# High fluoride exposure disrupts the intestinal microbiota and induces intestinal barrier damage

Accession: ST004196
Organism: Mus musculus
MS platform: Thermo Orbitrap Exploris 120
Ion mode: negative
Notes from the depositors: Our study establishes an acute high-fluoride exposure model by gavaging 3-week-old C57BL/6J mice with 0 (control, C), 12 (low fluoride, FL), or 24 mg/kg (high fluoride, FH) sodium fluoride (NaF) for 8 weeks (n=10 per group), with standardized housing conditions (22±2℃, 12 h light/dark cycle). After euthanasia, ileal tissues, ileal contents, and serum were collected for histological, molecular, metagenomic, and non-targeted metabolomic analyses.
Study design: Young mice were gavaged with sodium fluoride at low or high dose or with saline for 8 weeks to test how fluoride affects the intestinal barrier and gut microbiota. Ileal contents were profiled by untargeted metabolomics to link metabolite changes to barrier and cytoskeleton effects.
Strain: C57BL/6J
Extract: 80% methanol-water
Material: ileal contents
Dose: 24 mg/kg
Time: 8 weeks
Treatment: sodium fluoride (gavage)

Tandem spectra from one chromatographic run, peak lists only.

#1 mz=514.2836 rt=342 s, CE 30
strong (>30%): 514.2828
weak (<5%): 100.9332 116.9282 134.8944 160.8415

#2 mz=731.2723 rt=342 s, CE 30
strong (>30%): 116.9283 154.9438 256.9389 274.9494 731.2723
medium (5-30%): 100.9333 142.9439 170.9388 182.9388 184.9541 194.9387 198.9340 212.9492 230.9599 555.2414 685.2691 695.2545 713.2608

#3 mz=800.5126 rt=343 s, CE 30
strong (>30%): 800.5109
weak (<5%): 88.9402 88.9479 116.9282 496.2722

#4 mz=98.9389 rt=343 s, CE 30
strong (>30%): 98.9389
weak (<5%): 55.0190

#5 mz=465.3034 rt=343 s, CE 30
strong (>30%): 465.3025
medium (5-30%): 96.9599

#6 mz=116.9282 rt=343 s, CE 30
strong (>30%): 116.9282
weak (<5%): 73.0294 99.9256

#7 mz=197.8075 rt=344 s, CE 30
strong (>30%): 162.8387 197.8074
medium (5-30%): 160.8417

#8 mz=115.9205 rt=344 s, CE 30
strong (>30%): 115.9204
weak (<5%): 99.9256

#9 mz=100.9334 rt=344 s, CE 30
strong (>30%): 100.9333
weak (<5%): 99.9257

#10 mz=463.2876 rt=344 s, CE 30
strong (>30%): 463.2867
medium (5-30%): 96.9599
weak (<5%): 76.8933 152.9952 177.9080 315.0841 327.2248 334.3465 351.1645 405.2263 419.2491

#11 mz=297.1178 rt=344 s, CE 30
strong (>30%): 297.1180
medium (5-30%): 96.9599 134.8945 136.8913 278.2206
weak (<5%): 135.8946 171.1015 172.1062 185.9452 279.2243

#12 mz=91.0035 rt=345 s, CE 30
strong (>30%): 44.9981
